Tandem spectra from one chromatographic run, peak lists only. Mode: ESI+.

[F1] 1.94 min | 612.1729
mz,intensity
85.029,7
162.055,100
206.045,8
271.057,4
310.072,7
324.108,21
333.761,8
390.099,6
404.115,5
421.045,5
432.108,13
450.121,5
612.175,5

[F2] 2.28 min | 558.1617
mz,intensity
173.961,12
175.977,6
180.008,6
181.966,13
183.946,37
185.961,8
185.998,7
199.977,12
201.956,9
204.008,33
215.972,8
217.016,24
222.018,20
225.992,42
233.983,8
246.018,33
249.976,6
258.019,9
262.014,51
275.993,11
288.028,11
306.040,100
324.050,38
352.082,20
360.013,6
378.025,28
396.106,7
468.093,7

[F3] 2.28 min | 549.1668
mz,intensity
213.023,4
242.998,27
243.071,6
266.999,7
267.034,5
277.087,5
297.045,100
369.030,29
387.114,4

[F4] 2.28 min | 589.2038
mz,intensity
291.075,28
309.086,55
333.772,5
337.082,100
337.122,5
543.196,6

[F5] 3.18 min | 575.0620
mz,intensity
82.929,9
82.934,6
239.296,6
270.975,11
321.769,6
333.655,7
333.690,16
333.725,7
333.751,7
363.029,69
387.029,41
399.031,22
405.043,13
413.046,26
421.045,13
425.042,14
429.043,8
431.021,31
441.040,43
458.975,6
471.049,19
483.051,9
575.062,100

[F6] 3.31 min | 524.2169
mz,intensity
273.115,30
316.158,5
333.682,5
333.716,4
345.138,8
362.163,100
524.218,13

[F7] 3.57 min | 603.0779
mz,intensity
55.071,4
202.892,6
270.973,6
270.999,6
303.052,6
333.677,15
333.716,8
547.090,14
550.802,6
575.085,9
603.077,100

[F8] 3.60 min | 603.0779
mz,intensity
59.905,3
62.057,4
82.932,5
127.975,4
153.017,4
211.111,4
270.984,6
298.030,4
315.047,4
333.663,14
368.941,5
420.896,6
547.088,12
550.876,6
603.077,100

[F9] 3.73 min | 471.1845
mz,intensity
73.021,1
92.923,1
119.963,1
138.833,1
139.040,2
234.178,2
270.959,2
291.086,2
333.678,3
396.139,15
420.889,2
420.939,2
453.212,2
471.184,100

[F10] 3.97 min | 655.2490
mz,intensity
153.020,5
158.997,15
177.007,8
190.010,5
195.113,5
226.044,5
245.069,11
269.071,11
287.081,25
333.658,9
347.101,50
365.112,100
369.261,5
407.126,6
421.054,6
467.147,6
493.198,7
655.252,23

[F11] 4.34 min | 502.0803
mz,intensity
158.974,5
198.969,7
216.979,10
234.990,49
299.001,20
317.012,19
335.020,6
359.022,10
371.023,8
395.022,10
461.053,100

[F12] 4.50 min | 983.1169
mz,intensity
374.980,7
416.990,31
428.990,6
440.992,9
452.992,6
519.023,25
658.006,4
659.012,100

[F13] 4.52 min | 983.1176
mz,intensity
374.980,5
416.991,19
440.991,8
452.991,6
519.022,23
659.012,100

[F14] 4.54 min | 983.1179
mz,intensity
416.990,14
440.990,6
452.991,4
519.022,24
659.012,100

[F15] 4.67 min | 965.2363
mz,intensity
147.044,35
163.039,18
303.050,100
309.099,6

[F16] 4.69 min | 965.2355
mz,intensity
147.044,35
163.039,18
303.050,100
309.099,5

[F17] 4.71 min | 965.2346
mz,intensity
147.044,31
163.039,16
303.050,100
309.099,4

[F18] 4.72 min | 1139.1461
mz,intensity
341.000,11
359.008,10
377.019,57
395.030,19
401.020,6
415.034,5
419.029,18
433.046,12
443.027,9
455.029,5
461.036,4
473.039,6
503.051,26
521.061,37
527.052,13
545.060,100
563.072,18
589.054,17
643.042,9
661.049,11
847.110,27

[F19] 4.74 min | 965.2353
mz,intensity
147.044,26
163.039,11
303.050,100
309.097,4

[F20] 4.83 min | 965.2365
mz,intensity
147.044,24
163.039,14
303.050,100
333.682,5

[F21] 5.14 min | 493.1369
mz,intensity
245.045,23
317.065,8
331.081,100
333.694,8
333.728,4
413.158,22

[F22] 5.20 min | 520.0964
mz,intensity
84.038,4
133.888,5
280.262,7
298.274,19
340.285,15
358.250,6
358.295,100
358.336,8
369.104,8
387.112,9
407.674,4
449.056,46
464.557,5
467.069,71
479.067,42
497.079,85
499.443,5

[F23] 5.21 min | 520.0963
mz,intensity
298.275,4
299.060,4
340.285,7
358.296,23
387.112,11
399.111,5
449.058,52
461.059,8
467.069,89
479.004,7
479.068,59
485.075,6
497.079,100
520.095,5

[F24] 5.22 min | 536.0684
mz,intensity
82.929,6
113.006,5
288.059,13
299.062,8
333.653,7
333.690,16
333.728,8
383.056,7
385.074,100
401.069,18
403.084,17
415.084,91
420.984,6
465.031,12
483.041,24
495.045,6
501.054,7

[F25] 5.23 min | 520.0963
mz,intensity
300.062,5
340.284,4
358.297,11
369.101,7
387.112,13
399.109,4
449.058,66
461.058,11
467.003,5
467.069,93
479.069,63
485.080,4
490.084,5
497.080,100
502.085,5

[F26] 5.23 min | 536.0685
mz,intensity
82.927,4
113.838,5
116.853,5
118.067,5
288.060,10
295.842,5
299.062,25
333.666,10
333.705,17
333.781,6
385.074,100
401.068,23
403.086,18
415.035,6
415.084,85
465.036,6
483.042,23
495.042,6

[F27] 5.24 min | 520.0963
mz,intensity
358.297,13
369.102,5
387.112,15
399.110,5
405.121,5
449.058,59
449.113,6
461.062,8
467.069,96
479.069,54
485.080,5
490.086,5
497.079,100
515.089,5

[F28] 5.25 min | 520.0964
mz,intensity
88.094,4
198.908,5
280.264,11
298.274,12
340.284,32
358.296,100
387.111,15
399.107,5
449.059,49
467.069,80
479.070,52
485.080,9
490.083,7
497.080,81

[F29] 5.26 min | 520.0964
mz,intensity
280.262,7
298.275,10
300.065,6
340.284,25
358.295,100
449.058,31
461.060,5
467.069,58
479.068,35
497.079,86

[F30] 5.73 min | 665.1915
mz,intensity
98.883,4
130.145,4
151.039,27
153.055,49
327.124,28
333.816,22
353.139,12
359.148,33
371.149,52
407.079,61
421.143,8
439.106,100
451.106,46
469.114,11
575.808,6

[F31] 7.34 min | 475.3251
mz,intensity
171.014,8
177.089,100
193.120,4
207.099,71
223.131,7
253.141,25
283.151,9
295.188,14
325.199,25
371.241,17

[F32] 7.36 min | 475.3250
mz,intensity
177.089,100
193.120,5
207.099,67
223.131,8
253.141,24
283.151,8
295.188,14
325.199,24
371.241,17

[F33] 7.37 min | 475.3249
mz,intensity
177.089,100
193.120,4
207.099,71
223.131,8
253.141,24
283.152,9
295.188,13
325.198,21
371.240,18

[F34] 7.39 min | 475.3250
mz,intensity
171.014,6
177.089,100
207.099,70
223.132,7
253.141,27
283.151,12
295.188,10
325.199,20
329.194,8
371.240,14

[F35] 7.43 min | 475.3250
mz,intensity
171.014,18
177.089,100
207.099,74
239.113,5
253.141,39
283.152,19
325.197,4
329.193,32
367.244,13

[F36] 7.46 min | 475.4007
mz,intensity
153.004,6
155.020,8
171.014,54
175.077,4
177.088,100
186.909,4
207.099,77
223.118,9
239.114,16
253.141,34
283.151,10
323.285,4
329.194,28
367.246,11
391.306,11
475.402,30

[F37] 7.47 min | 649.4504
mz,intensity
131.107,5
177.089,94
193.120,38
207.099,55
223.130,100
253.141,60
269.172,9
299.184,8
369.225,6

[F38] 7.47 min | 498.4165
mz,intensity
153.004,17
155.019,19
171.014,100
221.102,8
223.118,16
239.113,35
391.306,22
475.401,35

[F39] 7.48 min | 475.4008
mz,intensity
153.003,13
155.020,14
171.014,100
177.089,22
207.099,18
223.118,10
228.289,8
239.113,43
253.142,12
329.194,11
391.306,20
403.338,6
475.401,36

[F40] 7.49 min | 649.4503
mz,intensity
131.107,7
177.089,92
193.120,33
207.099,56
223.130,100
253.141,57
269.172,7
283.152,5
299.182,7
369.225,4

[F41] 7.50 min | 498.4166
mz,intensity
153.003,14
155.019,19
171.014,100
194.030,4
221.103,6
223.118,14
239.113,33
391.306,20
475.400,33

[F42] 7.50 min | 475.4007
mz,intensity
55.901,5
66.885,5
92.122,5
153.004,12
155.019,18
171.014,100
207.879,6
218.149,5
221.104,5
223.118,12
239.113,42
240.819,5
333.712,10
333.746,10
391.307,28
475.401,49

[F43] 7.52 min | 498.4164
mz,intensity
153.004,16
155.019,18
171.014,100
194.030,5
221.102,5
223.118,15
239.113,36
391.306,21
475.400,33

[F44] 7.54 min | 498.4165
mz,intensity
153.004,19
155.019,18
171.014,100
194.031,5
221.103,6
223.118,15
239.113,34
391.306,20
475.400,32

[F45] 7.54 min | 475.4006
mz,intensity
94.874,5
109.988,5
153.004,17
155.019,16
171.014,100
173.097,7
194.030,5
201.091,7
221.103,5
223.119,11
239.112,38
391.307,28
400.091,5
445.187,5
475.401,46

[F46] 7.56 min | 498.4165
mz,intensity
153.003,17
155.019,17
171.014,100
221.102,6
223.118,14
239.113,34
391.306,19
475.400,32

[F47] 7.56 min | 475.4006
mz,intensity
59.077,5
69.071,5
78.885,5
137.010,6
138.173,6
153.004,18
155.019,18
171.014,100
221.101,6
223.118,18
239.113,36
391.307,25
393.752,5
407.300,8
475.401,64

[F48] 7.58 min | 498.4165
mz,intensity
153.004,17
155.019,20
171.014,100
194.030,4
221.103,6
223.118,14
239.113,34
391.306,20
475.400,32

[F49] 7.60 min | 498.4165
mz,intensity
153.004,16
155.019,19
171.014,100
194.030,5
221.102,7
223.118,17
239.113,35
391.306,20
475.400,32

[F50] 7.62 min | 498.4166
mz,intensity
153.004,18
155.019,19
171.014,100
194.030,5
221.103,6
223.118,13
239.113,34
391.306,20
475.400,31

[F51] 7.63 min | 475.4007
mz,intensity
118.050,4
153.004,17
155.019,18
171.014,100
221.103,7
223.117,18
239.113,40
333.831,4
391.306,23
475.401,55

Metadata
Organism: Hypericum kalmianum
Instrument: Orbitrap Fusion
This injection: material: flower; setting: botanical garden, adult live plants
Study: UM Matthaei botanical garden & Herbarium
